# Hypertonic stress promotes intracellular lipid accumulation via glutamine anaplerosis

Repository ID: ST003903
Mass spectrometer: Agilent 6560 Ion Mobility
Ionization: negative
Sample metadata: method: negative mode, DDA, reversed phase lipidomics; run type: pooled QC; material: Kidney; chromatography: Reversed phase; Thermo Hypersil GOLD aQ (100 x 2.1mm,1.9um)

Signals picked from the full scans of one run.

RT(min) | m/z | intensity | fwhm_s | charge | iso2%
17.67 | 835.0442 | 3.4e3 | 11 | - | -
17.67 | 317.0020 | 3.4e3 | 9 | - | -
17.67 | 294.9983 | 3.4e3 | 11 | - | -
17.67 | 681.0381 | 3.3e3 | 20 | - | -
17.68 | 671.0381 | 4.3e3 | 18 | - | -
17.68 | 531.0126 | 4.1e3 | 20 | - | -
17.68 | 495.0165 | 3.9e3 | 13 | - | -
17.68 | 865.0530 | 3.7e3 | 111 | - | -
17.68 | 379.0112 | 3.7e3 | 19 | - | -
17.68 | 489.0182 | 3.7e3 | 16 | - | -
17.68 | 264.9921 | 3.5e3 | 28 | - | -
17.69 | 595.0253 | 4.7e3 | 57 | - | -
17.69 | 712.4876 | 4.3e3 | 18 | - | -
17.69 | 581.0212 | 4.0e3 | 42 | - | -
17.69 | 613.0269 | 3.9e3 | 19 | - | -
17.69 | 623.0309 | 3.8e3 | 17 | - | -
17.69 | 539.0278 | 3.8e3 | 46 | - | -
17.69 | 349.0089 | 3.7e3 | 9 | - | -
17.69 | 991.0573 | 3.7e3 | 9 | - | -
17.69 | 411.0086 | 3.6e3 | 19 | - | -
17.69 | 587.0278 | 3.5e3 | 29 | - | -
17.69 | 439.0110 | 3.4e3 | 19 | - | -
17.71 | 497.0209 | 3.9e3 | 11 | - | -
17.71 | 1194.9240 | 3.6e3 | 24 | - | -
17.71 | 745.0438 | 3.6e3 | 59 | - | -
17.71 | 983.0647 | 3.5e3 | 31 | - | -
17.72 | 433.0143 | 4.6e3 | 29 | - | -
17.72 | 611.0306 | 4.0e3 | 68 | - | -
17.72 | 330.9936 | 3.9e3 | 15 | - | -
17.72 | 533.0233 | 3.8e3 | 22 | - | -
17.72 | 729.0437 | 3.7e3 | 56 | - | -
17.72 | 549.0206 | 3.7e3 | 6 | - | -
17.72 | 192.9906 | 3.6e3 | 28 | - | -
17.72 | 701.0311 | 3.5e3 | 10 | - | -
17.72 | 793.0408 | 3.5e3 | 11 | - | -
17.72 | 975.0610 | 3.5e3 | 98 | - | -
17.72 | 823.0482 | 3.4e3 | 26 | - | -
17.72 | 771.0404 | 3.4e3 | 15 | - | -
17.72 | 871.0575 | 3.3e3 | 32 | - | -
17.72 | 757.0443 | 3.3e3 | 37 | - | -
17.74 | 421.0115 | 4.2e3 | 15 | - | -
17.74 | 615.0307 | 4.1e3 | 90 | - | -
17.74 | 363.0083 | 4.1e3 | 70 | - | -
17.74 | 461.0216 | 3.7e3 | 8 | - | -
17.74 | 599.0311 | 3.6e3 | 24 | - | -
17.74 | 829.0524 | 3.6e3 | 97 | - | -
17.74 | 575.0238 | 3.5e3 | 8 | - | -
17.74 | 1013.0639 | 3.5e3 | 41 | - | -
17.76 | 307.0026 | 4.8e3 | 115 | - | -
17.76 | 531.0168 | 4.2e3 | 11 | - | -
17.76 | 499.0207 | 4.1e3 | 6 | - | -
17.76 | 683.0373 | 3.9e3 | 109 | - | -
17.76 | 387.0145 | 3.7e3 | 62 | - | -
17.76 | 621.0286 | 3.7e3 | 16 | - | -
17.76 | 349.0039 | 3.7e3 | 32 | - | -
17.76 | 289.0067 | 3.7e3 | 41 | - | -
17.76 | 751.0427 | 3.5e3 | 29 | - | -
17.77 | 583.0306 | 4.4e3 | 106 | - | -
17.77 | 463.0189 | 4.1e3 | 23 | - | -
17.77 | 679.0382 | 4.1e3 | 60 | - | -
17.77 | 399.0125 | 4.1e3 | 60 | - | -
17.77 | 371.0093 | 3.9e3 | 42 | - | -
17.77 | 345.0073 | 3.9e3 | 8 | - | -
17.77 | 645.0262 | 3.8e3 | 21 | - | -
17.77 | 254.9877 | 3.8e3 | 8 | - | -
17.77 | 417.0065 | 3.6e3 | 8 | - | -
17.77 | 631.0324 | 3.6e3 | 26 | - | -
17.77 | 367.0093 | 3.6e3 | 15 | - | -
17.77 | 637.0291 | 3.4e3 | 37 | - | -
17.79 | 467.0164 | 4.7e3 | 67 | - | -
17.79 | 330.9981 | 4.4e3 | 21 | - | -
17.79 | 641.0340 | 3.9e3 | 45 | - | -
17.79 | 479.0183 | 3.9e3 | 22 | - | -
17.79 | 397.0139 | 3.8e3 | 33 | - | -
17.79 | 477.0190 | 3.8e3 | 30 | - | -
17.79 | 511.0177 | 3.7e3 | 10 | - | -
17.79 | 797.0482 | 3.7e3 | 188 | - | -
17.79 | 739.0416 | 3.7e3 | 51 | - | -
17.79 | 347.0098 | 3.7e3 | 11 | - | -
17.79 | 485.0187 | 3.7e3 | 17 | - | -
17.79 | 841.0525 | 3.6e3 | 115 | - | -
17.79 | 1244.9214 | 3.6e3 | 23 | - | -
17.79 | 1094.9311 | 3.6e3 | 21 | - | -
17.79 | 481.0081 | 3.4e3 | 8 | - | -
17.79 | 231.0033 | 3.4e3 | 8 | - | -
17.79 | 403.0148 | 3.4e3 | 35 | - | -
17.79 | 893.0551 | 3.4e3 | 30 | - | -
17.79 | 749.0461 | 3.4e3 | 22 | - | -
17.79 | 763.0457 | 3.3e3 | 39 | - | -
17.80 | 885.8997 | 5.2e3 | 27 | 1 | -
17.80 | 449.0122 | 4.3e3 | 18 | - | -
17.80 | 571.0277 | 4.2e3 | 58 | - | -
17.80 | 244.9858 | 4.0e3 | 20 | - | -
17.80 | 269.0006 | 4.0e3 | 35 | - | -
17.80 | 555.0235 | 4.0e3 | 43 | - | -
17.80 | 735.0447 | 3.9e3 | 97 | - | -
17.80 | 409.0140 | 3.8e3 | 7 | - | -
17.80 | 753.0455 | 3.6e3 | 17 | - | -
17.80 | 274.9956 | 3.4e3 | 36 | - | -
17.80 | 435.0145 | 3.3e3 | 19 | - | -
17.82 | 339.0089 | 4.2e3 | 12 | - | -
17.82 | 495.0199 | 4.2e3 | 22 | - | -
17.82 | 483.0108 | 4.0e3 | 9 | - | -
17.82 | 369.0036 | 4.0e3 | 38 | - | -
17.82 | 655.0381 | 4.0e3 | 48 | - | -
17.82 | 280.9987 | 3.9e3 | 13 | - | -
17.82 | 599.0219 | 3.8e3 | 7 | - | -
17.82 | 865.0438 | 3.5e3 | 7 | - | -
17.82 | 325.0040 | 3.5e3 | 26 | - | -
17.82 | 343.0014 | 3.5e3 | 15 | - | -
17.84 | 323.0094 | 4.8e3 | 48 | - | -
17.84 | 319.0044 | 4.7e3 | 26 | - | -
17.84 | 417.0140 | 4.1e3 | 42 | - | -
17.84 | 429.0145 | 4.0e3 | 65 | - | -
17.84 | 697.0379 | 3.7e3 | 43 | - | -
17.84 | 733.0446 | 3.5e3 | 33 | - | -
17.84 | 539.0217 | 3.4e3 | 17 | - | -
17.84 | 649.0352 | 3.3e3 | 42 | - | -
17.85 | 239.0597 | 4.0e3 | 6 | - | -
17.85 | 497.0182 | 3.8e3 | 14 | - | -
17.85 | 541.0271 | 3.8e3 | 37 | - | -
17.85 | 471.0185 | 3.7e3 | 25 | - | -
17.85 | 707.0369 | 3.6e3 | 5 | - | -
17.85 | 903.0568 | 3.6e3 | 88 | - | -
17.85 | 597.0304 | 3.5e3 | 14 | - | -
17.87 | 643.0406 | 4.2e3 | 6 | - | -
17.87 | 395.0089 | 4.0e3 | 27 | - | -
17.87 | 535.0239 | 3.7e3 | 16 | - | -
17.87 | 795.0476 | 3.6e3 | 41 | - | -
17.87 | 259.1184 | 3.6e3 | 28 | - | -
17.91 | 567.0211 | 3.3e3 | 9 | - | -
17.93 | 1439.9951 | 6.1e3 | 15 | 1 | 50
17.94 | 1478.0102 | 6.0e3 | 34 | 1 | -
17.95 | 144.9919 | 3.5e3 | 36 | - | -
17.98 | 323.0126 | 3.6e3 | 4 | - | -
17.98 | 485.0227 | 3.6e3 | 10 | - | -
18.00 | 437.0096 | 3.4e3 | 12 | - | -
18.01 | 401.0056 | 4.1e3 | 9 | - | -
18.08 | 801.0517 | 3.7e3 | 25 | - | -
18.08 | 336.9981 | 3.7e3 | 14 | - | -
18.08 | 501.0252 | 3.5e3 | 17 | - | -
18.08 | 421.0100 | 3.4e3 | 14 | - | -
18.08 | 647.0339 | 3.3e3 | 13 | - | -
18.09 | 330.9972 | 4.3e3 | 9 | - | -
18.09 | 395.0097 | 4.2e3 | 25 | - | -
18.09 | 264.9924 | 4.0e3 | 27 | - | -
18.09 | 385.0120 | 3.9e3 | 22 | - | -
18.09 | 355.0154 | 3.7e3 | 9 | - | -
18.09 | 415.0156 | 3.7e3 | 6 | - | -
18.09 | 689.0428 | 3.5e3 | 12 | - | -
18.11 | 629.0296 | 3.7e3 | 27 | - | -
18.11 | 280.9961 | 3.6e3 | 10 | - | -
18.11 | 635.0306 | 3.5e3 | 32 | - | -
18.11 | 621.0314 | 3.5e3 | 15 | - | -
18.13 | 1449.9763 | 9.0e3 | 16 | - | -
18.13 | 894.9439 | 4.8e3 | 64 | - | -
18.13 | 243.1601 | 4.2e3 | 38 | - | -
18.13 | 569.0279 | 4.1e3 | 37 | - | -
18.13 | 1475.9931 | 4.0e3 | 16 | - | -
18.13 | 443.0159 | 3.8e3 | 15 | - | -
18.13 | 481.0126 | 3.7e3 | 17 | - | -
18.13 | 803.0481 | 3.6e3 | 174 | - | -
18.13 | 1481.0350 | 3.4e3 | 28 | - | -
18.13 | 617.0257 | 3.4e3 | 13 | - | -
18.13 | 361.0057 | 3.4e3 | 16 | - | -
18.13 | 719.0467 | 3.4e3 | 9 | - | -
18.14 | 653.0343 | 4.2e3 | 78 | - | -
18.14 | 603.0276 | 3.7e3 | 16 | - | -
18.16 | 713.4947 | 5.1e3 | 22 | 2 | -
18.16 | 645.0311 | 5.0e3 | 97 | - | -
18.16 | 605.0315 | 4.6e3 | 76 | - | -
18.16 | 599.0292 | 4.1e3 | 31 | - | -
18.16 | 739.0417 | 4.0e3 | 50 | - | -
18.16 | 655.0419 | 4.0e3 | 10 | - | -
18.16 | 465.0202 | 3.9e3 | 16 | - | -
18.16 | 975.0657 | 3.4e3 | 12 | - | -
18.16 | 347.0054 | 3.3e3 | 14 | - | -
18.17 | 1450.9809 | 7.9e3 | 20 | - | -
18.17 | 463.0207 | 4.6e3 | 11 | - | -
18.17 | 529.0248 | 4.3e3 | 111 | - | -
18.17 | 509.0201 | 4.1e3 | 22 | - | -
18.17 | 727.0332 | 4.1e3 | 15 | - | -
18.17 | 703.7329 | 3.8e3 | 20 | - | -
18.17 | 421.0133 | 3.8e3 | 17 | - | -
18.17 | 971.0612 | 3.7e3 | 56 | - | -
18.17 | 1476.9984 | 3.6e3 | 12 | - | -
18.17 | 533.0284 | 3.3e3 | 8 | - | -
18.19 | 633.0328 | 4.2e3 | 134 | - | -
18.19 | 639.0356 | 3.9e3 | 49 | - | -
18.19 | 619.0301 | 3.8e3 | 28 | - | -
18.19 | 953.0607 | 3.5e3 | 129 | - | -
18.19 | 701.0366 | 3.5e3 | 7 | - | -
18.19 | 345.0054 | 3.4e3 | 13 | - | -
18.20 | 341.0046 | 5.8e3 | 48 | - | -
18.20 | 351.0057 | 5.8e3 | 28 | - | -
18.20 | 657.0360 | 4.3e3 | 94 | - | -
18.20 | 611.0266 | 4.1e3 | 36 | - | -
18.20 | 887.0553 | 4.1e3 | 76 | - | -
18.20 | 575.0327 | 3.5e3 | 8 | - | -
18.22 | 455.0188 | 4.4e3 | 9 | - | -
18.22 | 286.9963 | 4.2e3 | 45 | - | -
18.22 | 481.0190 | 4.1e3 | 17 | - | -
18.22 | 673.0359 | 4.1e3 | 67 | - | -
18.22 | 1480.0279 | 3.9e3 | 35 | - | -
18.22 | 641.0367 | 3.8e3 | 22 | - | -
18.22 | 291.0038 | 3.6e3 | 10 | - | -
18.22 | 292.9974 | 3.3e3 | 8 | - | -
18.23 | 417.0125 | 4.3e3 | 53 | - | -
18.23 | 649.0327 | 3.9e3 | 42 | - | -
18.23 | 751.0487 | 3.8e3 | 10 | - | -
18.23 | 795.0504 | 3.7e3 | 15 | - | -
18.23 | 687.0392 | 3.7e3 | 13 | - | -
18.23 | 397.0109 | 3.6e3 | 23 | - | -
18.23 | 325.0034 | 3.4e3 | 3 | - | -
18.25 | 495.0196 | 4.5e3 | 40 | - | -
18.25 | 307.0061 | 4.1e3 | 11 | - | -
18.25 | 301.0034 | 4.0e3 | 20 | - | -
18.25 | 915.0580 | 4.0e3 | 162 | - | -
18.25 | 503.0265 | 3.6e3 | 13 | - | -
18.25 | 1424.9658 | 3.5e3 | 30 | - | -
18.25 | 533.0220 | 3.5e3 | 10 | - | -
18.25 | 671.0325 | 3.4e3 | 7 | - | -
18.25 | 1029.0644 | 3.4e3 | 66 | - | -
18.25 | 113.0607 | 8.3e3 | 364 | - | -
18.25 | 435.0113 | 4.3e3 | 15 | - | -
18.25 | 715.0384 | 4.0e3 | 80 | - | -
18.25 | 621.0366 | 3.9e3 | 18 | - | -
18.25 | 557.0294 | 3.6e3 | 30 | - | -
18.25 | 349.0080 | 3.6e3 | 22 | - | -
18.25 | 853.0538 | 3.5e3 | 18 | - | -
18.25 | 909.0570 | 3.4e3 | 16 | - | -
18.27 | 499.0184 | 4.6e3 | 38 | - | -
18.27 | 433.0134 | 4.5e3 | 36 | - | -
18.27 | 683.0377 | 4.0e3 | 121 | - | -
18.27 | 327.0082 | 3.8e3 | 8 | - | -
18.27 | 365.0098 | 3.3e3 | 17 | - | -
18.27 | 851.0565 | 3.3e3 | 51 | - | -
18.28 | 747.0440 | 4.0e3 | 194 | - | -
18.28 | 921.0579 | 4.0e3 | 119 | - | -
18.28 | 549.0218 | 3.9e3 | 30 | - | -
18.28 | 773.0463 | 3.8e3 | 31 | - | -
18.28 | 767.0469 | 3.7e3 | 138 | - | -
18.28 | 837.0506 | 3.6e3 | 126 | - | -
18.28 | 939.0577 | 3.5e3 | 87 | - | -
18.28 | 491.0146 | 3.5e3 | 9 | - | -
18.28 | 475.0196 | 3.5e3 | 20 | - | -
18.30 | 579.0251 | 4.2e3 | 24 | - | -
18.30 | 425.0126 | 4.0e3 | 53 | - | -
18.30 | 667.0381 | 3.7e3 | 75 | - | -
18.30 | 521.0219 | 3.7e3 | 39 | - | -
18.30 | 721.0432 | 3.5e3 | 26 | - | -
18.30 | 825.0553 | 3.5e3 | 14 | - | -
18.30 | 393.0091 | 3.5e3 | 22 | - | -
18.32 | 513.0212 | 4.4e3 | 26 | - | -
18.32 | 689.0370 | 4.1e3 | 39 | - | -
18.32 | 665.0352 | 4.0e3 | 54 | - | -
18.32 | 793.0481 | 3.7e3 | 123 | - | -
18.32 | 919.0583 | 3.6e3 | 108 | - | -
18.32 | 839.0501 | 3.6e3 | 23 | - | -
18.32 | 699.0408 | 3.4e3 | 16 | - | -
18.34 | 981.0642 | 3.3e3 | 121 | - | -
18.35 | 569.0218 | 4.0e3 | 17 | - | -
18.35 | 829.0494 | 3.8e3 | 28 | - | -
18.35 | 555.0297 | 3.4e3 | 27 | - | -
18.37 | 905.0576 | 4.1e3 | 77 | - | -
18.37 | 787.0467 | 4.0e3 | 309 | - | -
18.37 | 361.0122 | 4.0e3 | 7 | - | -
18.37 | 503.0167 | 3.8e3 | 26 | - | -
18.37 | 831.0515 | 3.5e3 | 56 | - | -
18.37 | 429.0186 | 3.5e3 | 12 | - | -
18.37 | 613.0306 | 3.4e3 | 19 | - | -
18.37 | 935.0593 | 3.4e3 | 42 | - | -
18.38 | 413.0145 | 4.4e3 | 38 | - | -
18.38 | 497.0218 | 4.3e3 | 17 | - | -
18.38 | 441.0170 | 3.9e3 | 12 | - | -
18.38 | 757.0441 | 3.7e3 | 47 | - | -
18.38 | 336.9974 | 3.6e3 | 4 | - | -
18.38 | 619.0269 | 3.4e3 | 4 | - | -
18.40 | 1375.9629 | 6.4e3 | 27 | - | -
18.40 | 357.0063 | 5.1e3 | 9 | - | -
18.40 | 474.2857 | 4.6e3 | 141 | - | -
18.40 | 411.0103 | 4.0e3 | 25 | - | -
18.40 | 845.0524 | 3.6e3 | 83 | - | -
18.40 | 811.0507 | 3.5e3 | 50 | - | -
18.41 | 629.0309 | 4.6e3 | 52 | - | -
18.41 | 276.9928 | 4.5e3 | 10 | - | -
18.41 | 537.0222 | 4.2e3 | 93 | - | -
18.41 | 567.0255 | 3.9e3 | 70 | - | -
18.41 | 727.0387 | 3.8e3 | 76 | - | -
18.41 | 669.0364 | 3.7e3 | 19 | - | -
18.41 | 827.0534 | 3.6e3 | 6 | - | -
18.41 | 875.0544 | 3.5e3 | 153 | - | -
18.42 | 687.0387 | 3.8e3 | 37 | - | -
18.42 | 603.0302 | 3.5e3 | 25 | - | -
18.43 | 415.0120 | 4.4e3 | 40 | - | -
18.43 | 375.0040 | 4.3e3 | 25 | - | -
18.43 | 825.0487 | 3.8e3 | 153 | - | -
18.43 | 579.0303 | 3.8e3 | 10 | - | -
18.43 | 707.0381 | 3.6e3 | 35 | - | -
18.43 | 751.0424 | 3.4e3 | 17 | - | -
18.43 | 315.0075 | 3.3e3 | 31 | - | -
18.45 | 455.0130 | 4.8e3 | 26 | - | -
18.45 | 529.0226 | 4.6e3 | 59 | - | -
18.45 | 387.0175 | 4.0e3 | 21 | - | -
18.45 | 623.0353 | 3.9e3 | 56 | - | -
18.45 | 419.0174 | 3.7e3 | 10 | - | -
18.45 | 463.0170 | 3.5e3 | 16 | - | -
18.45 | 299.0062 | 3.4e3 | 18 | - | -
18.45 | 385.0076 | 3.4e3 | 8 | - | -
18.47 | 1376.9673 | 5.1e3 | 29 | - | -
18.47 | 473.0155 | 4.6e3 | 85 | - | -
18.47 | 451.0147 | 4.5e3 | 14 | - | -
18.47 | 545.0221 | 4.2e3 | 108 | - | -
18.47 | 765.0454 | 4.0e3 | 166 | - | -
18.47 | 565.0280 | 3.6e3 | 34 | - | -
18.48 | 559.0277 | 4.3e3 | 75 | - | -
18.48 | 609.0309 | 4.1e3 | 83 | - | -
18.48 | 717.0447 | 4.1e3 | 39 | - | -
18.48 | 377.0074 | 4.0e3 | 39 | - | -
18.48 | 369.0072 | 3.9e3 | 15 | - | -
18.48 | 421.0166 | 3.8e3 | 11 | - | -
18.48 | 297.0011 | 3.8e3 | 26 | - | -
18.48 | 801.0509 | 3.8e3 | 49 | - | -
18.48 | 697.0455 | 3.7e3 | 8 | - | -
18.48 | 393.0121 | 3.5e3 | 15 | - | -
18.48 | 335.0045 | 3.4e3 | 10 | - | -
18.48 | 815.0567 | 3.4e3 | 6 | - | -
18.48 | 975.0626 | 3.4e3 | 48 | - | -
18.49 | 561.0291 | 4.2e3 | 64 | - | -
18.49 | 509.0233 | 4.0e3 | 27 | - | -
18.49 | 781.0529 | 3.9e3 | 13 | - | -
18.49 | 573.0294 | 3.9e3 | 50 | - | -
18.49 | 575.0300 | 3.9e3 | 63 | - | -
18.49 | 349.0071 | 3.8e3 | 25 | - | -
18.49 | 289.0084 | 3.7e3 | 16 | - | -
18.49 | 807.0494 | 3.6e3 | 37 | - | -
18.49 | 749.0436 | 3.6e3 | 34 | - | -
18.49 | 927.0603 | 3.5e3 | 161 | - | -
18.49 | 539.0254 | 3.4e3 | 33 | - | -
18.51 | 527.0217 | 4.3e3 | 91 | - | -
18.51 | 485.0191 | 4.1e3 | 82 | - | -
18.51 | 731.0395 | 3.9e3 | 31 | - | -
18.51 | 477.0243 | 3.7e3 | 15 | - | -
18.51 | 817.0511 | 3.7e3 | 148 | - | -
18.51 | 755.0423 | 3.6e3 | 13 | - | -
18.51 | 667.0424 | 3.3e3 | 10 | - | -
18.53 | 1442.0107 | 5.5e3 | 24 | 1 | -
18.53 | 269.0018 | 4.6e3 | 61 | - | -
18.53 | 503.0257 | 3.7e3 | 8 | - | -
18.53 | 1075.0675 | 3.6e3 | 66 | - | -
18.53 | 457.0205 | 3.4e3 | 18 | - | -
18.54 | 401.0102 | 5.3e3 | 17 | - | -
18.54 | 353.0074 | 4.4e3 | 36 | - | -
18.54 | 337.0082 | 4.0e3 | 8 | - | -
18.54 | 587.0283 | 4.0e3 | 22 | - | -
18.54 | 523.0218 | 3.8e3 | 124 | - | -
18.54 | 863.0524 | 3.6e3 | 80 | - | -
18.54 | 653.0416 | 3.5e3 | 17 | - | -
18.54 | 877.0546 | 3.5e3 | 49 | - | -
18.56 | 333.0089 | 4.8e3 | 130 | - | -
18.56 | 371.0082 | 4.1e3 | 30 | - | -
18.56 | 513.0222 | 4.1e3 | 51 | - | -
18.56 | 579.0227 | 4.0e3 | 8 | - | -
18.56 | 230.9873 | 4.0e3 | 73 | - | -
18.56 | 325.0000 | 3.9e3 | 21 | - | -
18.56 | 461.0169 | 3.8e3 | 65 | - | -
18.56 | 719.0377 | 3.8e3 | 58 | - | -
18.56 | 703.0376 | 3.6e3 | 13 | - | -
18.58 | 547.0273 | 4.6e3 | 33 | - | -
18.58 | 254.9874 | 4.5e3 | 24 | - | -
18.58 | 287.0016 | 4.0e3 | 4 | - | -
18.58 | 791.0459 | 3.9e3 | 116 | - | -
18.58 | 284.9988 | 3.5e3 | 34 | - | -
18.58 | 271.1905 | 3.4e3 | 23 | - | -
18.58 | 317.0000 | 3.4e3 | 14 | - | -
18.59 | 477.0194 | 4.6e3 | 151 | - | -
18.59 | 244.9857 | 4.2e3 | 9 | - | -
18.59 | 639.0341 | 4.2e3 | 16 | - | -
18.59 | 595.0278 | 4.2e3 | 65 | - | -
18.59 | 379.0075 | 4.0e3 | 64 | - | -
18.59 | 833.0494 | 4.0e3 | 130 | - | -
18.59 | 389.0097 | 3.4e3 | 10 | - | -
18.59 | 901.0567 | 3.4e3 | 123 | - | -
18.59 | 409.0065 | 3.4e3 | 15 | - | -
18.59 | 481.0152 | 3.4e3 | 7 | - | -
18.61 | 465.0182 | 4.7e3 | 35 | - | -
18.61 | 363.0100 | 4.5e3 | 6 | - | -
18.61 | 415.0139 | 4.5e3 | 25 | - | -
18.61 | 511.0238 | 4.4e3 | 84 | - | -
18.61 | 553.0250 | 4.4e3 | 27 | - | -
18.61 | 507.0217 | 4.2e3 | 30 | - | -
18.62 | 465.0152 | 5.1e3 | 19 | - | -
18.62 | 729.0414 | 4.1e3 | 45 | - | -
18.62 | 280.9964 | 4.0e3 | 8 | - | -
18.62 | 895.0548 | 3.7e3 | 215 | - | -
18.62 | 451.0189 | 3.6e3 | 8 | - | -
18.62 | 335.0069 | 3.6e3 | 8 | - | -
18.62 | 397.0165 | 3.5e3 | 10 | - | -
18.62 | 263.0021 | 3.4e3 | 12 | - | -
18.63 | 487.0197 | 5.2e3 | 181 | - | -
